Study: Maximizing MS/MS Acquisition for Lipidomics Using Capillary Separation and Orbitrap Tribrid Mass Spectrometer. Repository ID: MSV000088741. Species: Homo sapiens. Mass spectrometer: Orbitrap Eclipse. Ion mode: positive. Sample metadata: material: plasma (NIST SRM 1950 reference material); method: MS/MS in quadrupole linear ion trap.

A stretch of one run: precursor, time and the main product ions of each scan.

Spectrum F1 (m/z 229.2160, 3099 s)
mz,intensity (%)
54.9650,7.8
69.0461,17.2
73.0120,4.3
87.9351,8.1
100.1350,100.0
114.0981,12.4
115.0721,9.8
151.0670,4.3

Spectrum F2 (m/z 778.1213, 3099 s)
mz,intensity (%)
88.1250,29.1
385.6580,38.9
386.6610,34.5
387.0511,33.7
428.3220,17.5
428.7780,48.0
443.4740,17.6
470.8800,59.2
485.8160,32.8
511.7200,16.9
512.9140,100.0
516.6160,28.8
517.0170,34.8
537.7910,14.6
539.6680,14.9
544.9471,75.7
548.8890,19.0
566.8020,26.3
580.9171,54.0
594.0361,25.2
608.0500,61.4
718.0211,49.9

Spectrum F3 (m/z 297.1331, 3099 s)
mz,intensity (%)
54.9670,51.4
56.9700,21.6
69.0280,10.8
71.0530,8.9
73.0171,22.6
79.1030,5.8
81.0960,30.9
91.0570,21.8
93.0930,8.0
111.1480,6.0
120.9690,5.8
137.0301,7.7
139.1110,6.4
224.9900,44.1
226.0360,11.1
227.0960,100.0
228.0860,5.9
228.9370,12.1
279.1931,6.5
281.0080,8.3
282.7780,8.0
283.0900,12.5

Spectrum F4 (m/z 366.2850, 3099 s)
mz,intensity (%)
58.9560,100.0
69.0291,16.7
70.9611,11.4
80.9800,9.4
84.1090,16.2
88.0870,83.6
94.9520,22.9
97.0231,23.9
99.0921,28.0
101.0740,61.7
111.0680,15.8
114.9481,12.3
125.0831,10.0
157.0710,37.9
201.9790,11.1
233.1301,9.5
243.1031,15.9
284.2281,17.5
306.3481,11.7
331.1940,18.6
338.0890,18.1
349.2440,22.1

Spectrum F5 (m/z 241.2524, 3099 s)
mz,intensity (%)
54.9421,68.9
57.0290,100.0
68.9991,75.0
72.9780,33.6
81.0970,28.6
83.0450,74.0
93.1031,21.5
95.1240,35.5
97.0851,61.1
100.0511,42.5
102.0770,68.9
105.0670,53.7
106.9681,22.9
109.0001,27.4
111.0671,41.8
121.0840,30.8
152.9700,22.6
163.1690,26.1
171.1100,24.9
185.0311,40.8
213.1131,26.4
222.9990,31.1

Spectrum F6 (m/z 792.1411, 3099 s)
mz,intensity (%)
102.1070,100.0
184.0960,23.8
315.3051,10.5
353.9710,11.1
368.2151,7.8
410.8670,5.7
473.6891,9.1
480.4440,7.1
483.9000,8.0
508.1910,14.7
514.7160,6.9
541.0790,7.7
550.7890,6.2
564.9510,9.4
581.9120,18.8
605.8260,10.0
607.9200,5.8
617.3591,7.8
649.8630,8.0
666.2310,7.8
701.0590,6.7
721.3741,7.5

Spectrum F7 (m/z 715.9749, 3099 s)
mz,intensity (%)
355.8520,15.3
384.7460,26.9
385.7170,76.7
399.7820,23.7
400.7080,32.9
426.9471,23.7
427.9060,75.5
442.7780,25.1
468.6840,29.0
469.7570,68.8
483.8590,19.8
484.9001,31.3
494.8500,15.5
511.9860,100.0
515.7180,43.3
522.8110,30.7
543.9070,51.3
564.9370,24.7
565.8800,27.2
579.8330,56.4
592.8331,25.3
607.0920,35.3

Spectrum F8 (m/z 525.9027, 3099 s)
mz,intensity (%)
371.7350,49.5
398.7720,5.8
399.7810,100.0
442.0170,12.6
483.8181,9.3

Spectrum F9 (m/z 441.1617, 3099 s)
mz,intensity (%)
56.9780,5.0
58.9320,24.6
59.8940,4.5
88.1200,100.0
99.0310,45.4
100.0900,20.4
102.1380,55.8
117.0520,9.0
175.1150,4.7
323.2500,4.8
352.0321,8.4
352.9960,12.4
353.3800,4.2
356.0620,6.0
357.8060,24.0
372.0150,23.9
399.8020,13.5
415.1541,4.5
425.0540,4.8

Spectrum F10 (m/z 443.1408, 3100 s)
mz,intensity (%)
56.9610,4.6
71.0260,12.1
121.0561,5.5
139.0900,11.5
185.0780,23.6
203.1201,100.0

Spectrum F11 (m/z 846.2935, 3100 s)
mz,intensity (%)
72.8961,25.0
149.0980,20.4
184.1650,24.9
221.1380,39.3
224.9620,100.0
239.2450,99.1
240.9031,13.5
281.1570,12.2
287.0120,13.0
295.3230,40.3
299.0380,79.7
387.1700,12.5
549.5391,18.3
568.2160,21.3
640.2080,17.0
677.3340,15.2
690.5551,15.2
766.4221,12.6
781.4861,15.0
787.6280,13.2
809.3140,13.6
837.2690,18.9

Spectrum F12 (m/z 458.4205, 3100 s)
mz,intensity (%)
74.0720,47.2
87.8920,16.1
88.8630,17.4
102.1200,47.9
114.9390,16.8
120.8700,17.6
127.1171,100.0
133.0820,18.6
181.0600,64.9
198.9340,32.8
203.0681,69.9
227.9280,14.5
298.3070,17.6
315.1251,17.1
338.2061,35.0
358.7880,29.2
363.8011,18.4
374.8420,24.0
384.1480,16.1
401.0461,15.2
422.4030,15.8
441.1430,14.8

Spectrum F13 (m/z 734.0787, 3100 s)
mz,intensity (%)
74.0031,17.2
88.0650,36.0
102.0780,100.0
184.0960,27.5
355.0990,5.7
384.7970,10.0
441.7841,8.4
468.8100,6.7
469.4141,6.0
472.6861,12.6
483.9740,15.9
494.0251,8.1
512.1390,6.3
512.6040,8.4
513.7840,6.5
550.1170,6.6
551.1330,6.8
582.0250,10.1
601.0000,6.0
606.1151,7.8
616.8290,6.3
618.9601,5.8

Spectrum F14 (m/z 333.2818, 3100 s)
mz,intensity (%)
57.0100,31.9
71.0090,14.2
83.0680,14.6
85.0380,21.1
88.9500,15.0
94.9170,26.9
97.0570,22.7
98.9590,33.2
111.0520,31.6
118.9501,20.7
133.1671,22.6
146.9800,21.5
149.0280,66.9
150.0570,21.9
162.9591,45.9
164.9821,14.7
191.2050,17.6
197.0880,100.0
290.8021,16.4
291.1541,17.3
315.1501,26.2
316.6911,14.0

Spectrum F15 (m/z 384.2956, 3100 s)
mz,intensity (%)
57.0370,25.2
59.0040,100.0
70.9540,37.3
81.0250,32.3
82.9401,30.7
85.0050,28.3
95.0100,19.9
117.1120,36.6
135.0581,15.7
142.0400,14.5
155.0720,16.6
175.2071,23.2
183.9350,14.8
198.1621,15.6
201.9821,28.3
219.1561,15.2
223.2540,14.8
303.3071,15.9
321.2701,35.9
338.1470,75.2
356.8021,82.3
367.2761,20.6

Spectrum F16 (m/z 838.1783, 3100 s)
mz,intensity (%)
102.1050,100.0
103.0810,6.0
184.1361,42.9
209.1990,5.5
301.8951,8.6
384.7941,13.8
395.0540,8.4
399.4760,9.1
426.8751,7.2
443.1581,5.7
468.9730,13.3
482.9490,7.3
483.6781,5.8
510.7831,10.7
525.8940,16.1
528.6370,8.9
552.6331,10.9
552.9990,43.3
557.8540,13.8
584.8640,12.5
585.2100,14.8
703.8170,7.5

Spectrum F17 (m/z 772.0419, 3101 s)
mz,intensity (%)
148.9640,25.6
166.9891,26.0
184.0410,9.0
221.1580,100.0
224.9660,74.4
227.0981,8.9
239.0880,93.8
295.0351,48.8
298.8970,22.7
299.2541,29.4
324.2950,10.9
355.1640,18.7
369.1180,37.8
422.9091,11.5
464.7500,12.9
506.9010,11.5
510.7100,13.9
519.0750,8.3
539.1821,9.1
575.0800,8.6
711.9691,21.8
754.0491,10.0

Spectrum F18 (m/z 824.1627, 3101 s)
mz,intensity (%)
102.0390,21.2
184.0630,11.9
216.1561,13.1
359.4241,14.1
396.8760,13.4
399.2261,16.6
441.9380,14.9
468.8521,30.2
510.9790,21.4
525.9850,33.3
550.5800,11.3
550.9691,24.3
552.4480,13.5
552.9901,100.0
555.6260,14.8
557.8791,28.7
566.9200,11.6
584.8750,29.0
652.8381,12.9
685.3210,12.9
765.4130,15.2
788.2750,14.7

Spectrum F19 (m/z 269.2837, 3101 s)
mz,intensity (%)
54.9440,29.0
56.9821,11.0
68.9710,5.0
81.0311,4.7
99.0240,100.0

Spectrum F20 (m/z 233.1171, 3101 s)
mz,intensity (%)
54.9360,10.8
56.9351,100.0
59.0660,39.5
68.9821,23.9
81.0170,14.3
95.0201,14.4
97.0931,10.1
107.0841,20.0
109.0500,15.2
121.0110,17.4
135.0900,22.7
144.8960,23.6
146.9631,11.4
149.0650,13.8
159.0101,14.4
173.0220,17.7
174.9420,15.5
176.9641,22.0
187.0261,11.8
190.9931,18.4
214.9850,14.0
217.0310,12.0

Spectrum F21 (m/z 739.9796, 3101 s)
mz,intensity (%)
88.0670,7.0
143.0340,4.4
184.0530,100.0
185.1021,21.9
285.1290,5.6
423.3640,5.0
466.1060,6.9
507.9160,17.1
514.8540,5.1
534.9830,14.0
543.1511,6.6
616.8271,10.0

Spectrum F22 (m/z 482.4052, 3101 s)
mz,intensity (%)
56.9861,42.4
70.9891,37.4
73.9660,16.2
84.9400,19.9
89.0960,100.0
100.0670,20.5
104.0800,22.6
109.1390,15.5
111.0650,20.2
113.0931,13.1
133.1300,72.5
141.8820,20.5
157.1740,18.6
177.1590,43.4
205.8241,14.4
283.2300,40.0
354.9870,24.2
383.0881,32.5
419.1750,37.5
426.4080,23.3
464.3331,17.8
465.4270,31.3

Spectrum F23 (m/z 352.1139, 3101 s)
mz,intensity (%)
56.9880,4.8
88.0791,4.2
98.9890,100.0
101.0620,11.8
193.2191,4.3

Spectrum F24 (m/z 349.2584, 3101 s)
mz,intensity (%)
57.0401,5.1
88.0871,17.4
102.1110,100.0
119.0220,5.1
147.0080,26.7
149.1100,6.9
213.1470,4.4
228.8440,7.7
331.1660,5.8

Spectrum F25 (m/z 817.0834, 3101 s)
mz,intensity (%)
86.0470,7.3
104.0300,6.6
123.0791,7.1
124.9360,9.6
184.0441,100.0
184.9420,23.8
202.1211,17.8
216.1051,19.3
384.0130,7.1
399.9240,7.5
437.5270,9.7
440.5120,9.8
467.8200,17.7
527.7521,5.5
534.3710,7.8
551.9970,5.7
564.9130,6.0
609.1960,8.6
614.6800,8.3
679.3190,7.9
720.8970,6.7
757.1610,11.2

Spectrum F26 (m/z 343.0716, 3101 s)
mz,intensity (%)
55.0200,15.3
57.0051,21.3
73.0630,90.6
74.0090,12.7
75.0700,22.3
91.0021,43.5
93.0450,18.5
97.0851,12.9
98.9550,22.0
100.9500,13.6
102.0080,68.4
105.0831,77.3
162.9780,100.0
199.0460,11.5
211.0871,13.6
213.0881,11.4
233.1051,18.9
254.9040,15.1
255.3110,14.6
283.1490,20.0
325.2421,13.6
326.9810,25.1

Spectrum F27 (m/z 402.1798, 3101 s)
mz,intensity (%)
91.1191,12.9
98.9940,71.4
99.9790,15.6
128.9940,14.0
149.0070,27.8
149.9861,10.9
167.0710,20.2
171.1000,24.0
185.0231,15.5
221.0651,38.2
222.0910,77.8
225.0600,69.2
225.9780,100.0
226.9130,12.6
227.9430,14.3
239.0851,45.9
240.0390,73.7
295.1420,21.8
296.0891,89.3
299.1170,17.3
300.0760,37.2
314.0830,22.0

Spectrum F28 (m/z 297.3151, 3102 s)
mz,intensity (%)
57.0230,34.0
58.9380,6.4
69.0680,13.4
70.9600,16.1
72.9710,31.6
75.0320,6.6
81.0691,39.1
83.0440,15.1
85.0930,8.0
90.9840,22.8
92.9780,10.3
95.0590,8.0
97.1341,15.1
109.0520,8.1
111.0080,9.4
121.1200,11.3
225.0540,43.8
225.9730,25.5
227.0400,100.0
228.9520,12.1
279.0231,8.8
282.9741,15.9

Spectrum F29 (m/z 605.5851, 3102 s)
mz,intensity (%)
69.0381,16.2
71.0610,16.7
80.9510,19.5
83.0120,10.8
97.0881,29.5
110.9170,8.1
121.1580,8.4
123.0490,16.9
249.1751,7.4
265.0660,20.6
299.2360,83.2
346.3540,100.0
392.7650,13.4
415.7490,22.0
430.8130,8.1
431.1240,12.1
457.7961,13.2
471.5311,7.5
479.4120,8.8
558.3870,14.6
570.6011,67.7
571.2430,9.8

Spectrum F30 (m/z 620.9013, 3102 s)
mz,intensity (%)
164.9620,13.2
202.1730,11.2
233.1811,11.4
386.6641,19.1
402.9380,15.2
414.3591,22.8
414.7720,44.9
429.7120,58.3
430.0651,19.6
456.7931,87.5
458.9810,13.9
471.8260,65.0
498.5610,27.7
498.9840,77.8
512.0130,12.8
513.9040,100.0
516.8450,19.5
527.7441,17.2
538.6381,28.0
540.9900,100.0
580.6700,11.6
581.0510,15.4

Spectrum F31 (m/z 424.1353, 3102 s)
mz,intensity (%)
71.0780,4.5
88.1120,5.4
89.0250,7.2
98.9591,100.0
101.0651,5.6
133.0690,9.8
352.1040,6.0
353.7810,36.8
355.6821,6.2
381.9410,5.7
396.3421,5.1

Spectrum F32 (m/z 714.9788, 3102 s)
mz,intensity (%)
120.9440,27.3
355.8400,33.0
383.8800,76.4
398.7740,28.8
424.6601,17.2
425.7701,85.9
440.6800,32.0
441.1111,30.2
466.8250,19.2
467.8571,100.0
483.0401,40.4
492.8480,16.6
493.6031,16.6
509.9110,77.5
513.9020,58.2
514.8500,14.5
520.9150,15.8
541.8560,58.4
563.8680,17.1
577.9620,59.1
590.7590,20.9
605.0230,36.8

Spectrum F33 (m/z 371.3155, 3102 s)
mz,intensity (%)
72.9890,100.0
74.0421,13.6
74.9651,21.5
88.0420,11.3
90.9410,56.7
92.0710,11.2
93.0460,16.8
101.0670,21.6
111.0120,14.9
112.1390,10.7
129.0581,21.4
129.9300,16.8
132.9430,11.8
168.8090,21.6
271.0061,14.3
285.0601,53.4
285.9520,16.2
287.0580,96.1
303.0741,11.6
355.0970,14.1
357.1480,45.8
359.6950,22.6

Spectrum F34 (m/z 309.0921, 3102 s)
mz,intensity (%)
56.8930,11.7
58.9701,100.0
117.0760,8.2
122.9830,28.0

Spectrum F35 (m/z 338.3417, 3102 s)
mz,intensity (%)
56.9490,100.0
58.9261,16.5
69.0521,16.8
70.9751,14.5
85.1220,14.1
88.0310,17.7
95.0900,16.0
100.0390,36.7
110.1131,17.7
111.0170,20.1
123.0880,22.1
164.9830,22.5
182.0910,24.3
192.8710,14.0
209.2361,22.4
210.1900,18.5
213.1771,18.7
221.0630,24.2
249.0001,23.9
277.1581,25.0
305.1620,14.6
323.2021,20.7

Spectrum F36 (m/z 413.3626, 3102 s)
mz,intensity (%)
58.9130,4.8
71.0590,8.8
85.0940,10.5
97.0181,9.5
101.1051,13.5
102.1161,100.0
109.1240,4.9
111.0301,10.4
129.1330,10.3
143.0221,4.6
147.0420,4.5
196.8800,12.4
245.2640,4.4
265.1611,5.1
276.0331,4.7
294.8940,6.7
307.3501,4.5
354.2580,5.7
354.6950,7.5
357.8490,11.5
358.1540,6.8
371.3670,8.0

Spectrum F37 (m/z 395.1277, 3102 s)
mz,intensity (%)
69.0480,16.7
84.9411,15.6
93.0570,15.7
96.9400,16.3
110.0290,15.4
111.1040,26.1
120.9971,100.0
148.9341,15.6
194.8650,14.1
197.1050,14.2
222.2311,15.3
224.9610,95.0
289.9170,14.5
300.7950,14.2
301.1571,43.6
311.2500,19.4
317.0700,25.4
354.6640,20.3
355.7900,22.4
356.8291,21.3
376.8660,25.8
377.2501,18.8

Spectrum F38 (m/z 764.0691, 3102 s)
mz,intensity (%)
86.1020,17.6
88.0640,19.2
102.1230,100.0
103.0221,5.5
149.0570,4.9
284.1641,4.5
371.3950,5.1
425.1610,4.3
443.6740,4.6
481.7631,5.6
523.2080,4.3
531.3670,4.2
531.9390,4.6
557.3410,11.3
582.0920,5.1
595.9130,5.4
613.6700,4.1
620.3021,8.5

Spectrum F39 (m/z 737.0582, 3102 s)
mz,intensity (%)
88.1220,17.5
102.0960,100.0
384.7451,4.4
400.8290,5.0
469.8281,6.1
470.1400,6.0
484.8181,15.9
511.9731,13.7
526.7220,5.7
540.7450,5.0
553.8990,6.4
554.2440,7.3
585.9451,18.9
644.2630,4.0
678.1270,6.0

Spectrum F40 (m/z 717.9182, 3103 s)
mz,intensity (%)
183.9621,44.7
384.7921,25.7
386.6741,46.5
400.6540,26.2
401.8070,23.6
414.7910,21.3
428.4640,23.8
428.9151,51.2
442.6830,25.2
470.8600,68.7
484.8150,43.8
485.8231,22.8
495.8880,52.1
511.0811,23.9
511.8400,30.5
512.8661,69.0
516.8290,19.3
523.8540,100.0
544.8310,24.3
565.9421,31.0
580.8440,50.6
607.8051,40.1

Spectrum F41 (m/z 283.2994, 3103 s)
mz,intensity (%)
54.9300,11.4
88.0380,37.3
142.1021,100.0

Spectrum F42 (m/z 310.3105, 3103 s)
mz,intensity (%)
56.9710,17.1
69.0160,10.9
81.0910,11.2
83.0160,9.7
88.0440,10.4
95.0901,10.5
100.0371,7.9
101.0230,100.0
107.0370,7.8
111.0021,9.5
123.0240,11.9
123.9200,12.4
127.9941,4.7
135.1731,8.7
148.9910,4.7
191.1360,6.1
209.1641,4.7
218.9800,4.8
265.0220,15.7
275.2380,8.9
292.2730,6.8
293.1471,7.0

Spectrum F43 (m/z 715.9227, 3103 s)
mz,intensity (%)
356.7090,35.6
382.8330,19.3
384.8050,75.6
399.9590,19.8
400.7880,18.4
426.8100,75.4
442.0130,31.8
468.6990,59.6
469.0461,37.4
472.6651,16.9
483.7800,19.6
484.1430,16.9
493.7580,15.8
510.8770,100.0
514.8810,33.6
521.8630,32.2
536.8030,19.4
542.8470,41.1
563.7841,26.7
564.8401,18.9
578.9470,72.4
605.9401,66.2

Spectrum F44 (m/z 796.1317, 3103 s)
mz,intensity (%)
85.9190,5.5
87.0000,6.0
102.1030,100.0
102.9470,7.6
184.0880,16.8
373.1190,5.2
386.9990,8.3
449.6630,6.0
487.5521,5.2
500.7130,10.1
508.8030,7.2
538.2720,5.8
554.7920,5.7
556.1170,13.9
560.6150,5.9
588.0660,21.3
598.3850,5.3
603.0310,5.5
605.6620,6.5
641.3320,6.7
691.9490,18.8
739.3600,5.4

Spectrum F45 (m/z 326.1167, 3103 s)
mz,intensity (%)
56.9960,9.5
58.9711,26.0
71.1000,4.4
88.0061,6.9
116.9781,4.6
121.1120,7.6
242.0090,100.0
256.0901,4.2
266.0370,6.0
283.8160,4.7

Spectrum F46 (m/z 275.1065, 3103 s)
mz,intensity (%)
56.9950,32.6
68.9790,9.5
71.0470,10.7
89.0871,15.1
95.0661,25.1
105.0630,100.0
107.1200,11.2
121.1231,10.3
123.1520,9.8
134.8800,7.5
151.1460,11.5
163.0241,11.8
169.0760,7.8
174.9520,11.0
177.1720,10.4
186.8521,7.3
196.9760,60.3
205.0741,10.5
210.8471,12.5
215.2260,15.0
256.9850,12.4
257.3240,9.0

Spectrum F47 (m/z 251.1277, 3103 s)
mz,intensity (%)
56.9581,12.1
59.0521,100.0
95.0530,8.5
98.9730,20.7
105.1271,4.5
120.0711,8.3
148.9711,30.1
153.0290,5.6
233.1301,8.2

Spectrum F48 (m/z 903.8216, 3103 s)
mz,intensity (%)
121.0380,6.3
122.9900,4.2
135.0960,4.4
455.6730,4.2
535.2720,4.4
601.5941,5.8
602.4290,9.8
603.5140,28.0
604.5800,100.0
605.6060,10.7

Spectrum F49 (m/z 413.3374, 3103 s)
mz,intensity (%)
54.9181,10.2
56.9570,16.4
71.0490,19.4
82.9480,11.1
85.0540,16.6
86.9110,8.9
95.1191,7.1
102.0940,100.0
111.1250,24.0
128.9951,11.8
133.1380,6.0
147.0110,13.4
189.0131,11.6
241.1141,6.5
329.0780,6.0
335.3230,6.2
355.7531,9.5
358.1641,7.3
367.2330,8.1
385.4020,6.0
386.0360,6.6
395.1461,15.3

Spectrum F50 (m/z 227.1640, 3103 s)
mz,intensity (%)
55.0261,100.0
73.0120,20.3
83.0841,46.4

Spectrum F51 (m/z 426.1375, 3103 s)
mz,intensity (%)
88.0820,10.3
101.0700,12.4
228.9881,94.5
230.9660,7.3
246.9060,5.5
270.7801,37.1
271.1111,29.1
289.1821,5.1
349.0980,19.2
355.6930,100.0
369.7350,6.7
383.8070,19.2

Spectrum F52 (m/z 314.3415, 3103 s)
mz,intensity (%)
54.9011,30.2
57.0321,4.4
81.0120,36.3
91.0200,100.0
91.9781,56.1
99.0790,7.4
148.9550,40.3
150.0020,26.5
225.0311,73.8

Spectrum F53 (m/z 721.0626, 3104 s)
mz,intensity (%)
72.9180,6.9
88.1050,100.0
102.0660,8.5
401.9550,13.8
432.1511,11.0
456.8291,8.5
473.6580,11.5
488.8651,8.9
521.2550,7.2
524.9170,7.7
526.9540,21.0
546.9190,6.6
555.0301,6.8
568.7100,8.4
569.9930,7.0
596.3220,6.7
597.4860,8.7
610.1100,7.6
628.0280,8.7
660.9450,8.4
703.4010,22.5
703.9111,5.8

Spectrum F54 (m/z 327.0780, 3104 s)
mz,intensity (%)
56.9220,5.9
72.9810,8.3
88.0800,5.9
89.9621,4.2
99.0020,20.7
102.0270,10.7
109.0021,4.3
152.9630,4.0
154.0481,5.4
221.0570,79.4
225.1150,31.5
227.0371,8.1
232.9381,4.1
233.8550,4.5
239.1010,100.0
251.9441,5.2
286.1851,4.1

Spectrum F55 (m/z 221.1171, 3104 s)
mz,intensity (%)
57.0220,7.2
72.9970,100.0
74.0810,61.2
86.8860,12.0
88.0830,9.7
91.0741,78.8
92.1050,46.3
101.1310,6.0
138.0930,5.4
162.1160,7.9
166.0910,6.8
180.0930,9.7
208.1100,6.4

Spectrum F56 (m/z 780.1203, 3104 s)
mz,intensity (%)
88.1020,100.0
137.0220,7.0
146.9780,14.1
184.0330,69.1
184.7780,7.4
424.9111,10.3
465.3340,6.2
466.8581,8.4
473.0181,8.5
508.7700,6.8
514.5240,8.8
516.6260,7.1
518.8340,8.4
523.7980,13.4
550.9330,79.2
555.9081,8.1
567.9341,6.8
575.3481,6.5
582.9530,20.2
587.2650,7.6
597.4530,39.0
721.5680,21.8

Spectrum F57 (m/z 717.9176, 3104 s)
mz,intensity (%)
88.0760,24.6
184.1921,64.9
372.6900,17.2
384.7191,20.0
385.9471,27.3
400.1090,25.3
401.8010,23.5
429.7810,17.5
443.8751,19.0
485.7070,31.6
496.6000,20.2
511.0330,15.9
523.8930,19.6
524.4670,15.6
524.9690,100.0
525.9490,19.6
538.9800,22.0
539.8721,22.7
553.1310,20.3
565.6870,20.8
582.0740,18.6
608.9560,35.7

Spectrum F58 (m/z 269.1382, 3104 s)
mz,intensity (%)
54.9270,25.7
55.9760,11.2
56.9380,36.2
58.0880,4.6
59.0470,6.0
70.9740,18.9
81.1091,8.0
83.0690,10.2
84.0050,4.8
84.9560,4.9
97.0351,5.2
99.1020,100.0
100.0060,42.6
109.0500,4.9
111.1130,5.3
156.0520,5.4
158.0970,13.3
193.1501,4.9
197.0110,9.5
207.2320,4.8
213.9231,5.8
242.2080,8.4

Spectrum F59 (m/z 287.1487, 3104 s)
mz,intensity (%)
54.8980,13.9
57.0030,17.9
65.0100,8.3
69.0860,59.0
71.0341,9.5
81.0881,15.8
94.8790,8.6
97.0661,8.0
98.9960,100.0
111.0440,40.3
118.9561,8.7
121.1030,12.0
124.8820,12.3
135.1470,10.8
144.9251,8.2
160.9841,11.2
173.1740,10.2
175.1581,12.6
184.9731,8.4
227.0280,8.7
269.0700,8.3
271.0130,9.4

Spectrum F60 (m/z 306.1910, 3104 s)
mz,intensity (%)
59.9011,4.2
69.9980,5.8
73.0160,9.4
83.1170,5.7
88.0161,48.9
99.0751,100.0
112.9150,5.1
162.0730,4.3
250.1131,4.1
278.3251,4.1
289.3470,6.4

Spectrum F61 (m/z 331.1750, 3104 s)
mz,intensity (%)
54.9230,4.7
56.9670,10.6
71.0480,10.5
72.9610,8.4
81.0651,8.4
85.0450,4.2
91.0200,12.7
99.0110,100.0
102.0950,5.1
108.0211,7.3
109.0600,7.0
122.9911,4.5
149.0151,7.3
187.1371,4.4
228.9311,7.5
270.9590,11.4

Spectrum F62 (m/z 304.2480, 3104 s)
mz,intensity (%)
69.0261,46.8
73.0090,5.6
81.0470,9.4
88.1060,6.8
99.1061,17.3
111.1130,100.0
112.9800,23.5
199.0560,4.6

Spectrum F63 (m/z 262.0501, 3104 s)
mz,intensity (%)
54.9550,6.0
57.0570,6.0
82.9821,11.3
85.1200,6.0
98.9900,65.9
104.8920,7.2
117.9450,6.5
121.9990,6.5
156.9330,8.2
158.8601,23.9
159.9600,27.8
161.1660,9.1
164.1270,6.9
166.8940,6.1
175.9620,10.1
177.9390,100.0
217.8480,8.4
220.1511,9.0
229.8311,6.4
234.0461,6.1
244.0580,12.0
244.8560,7.6
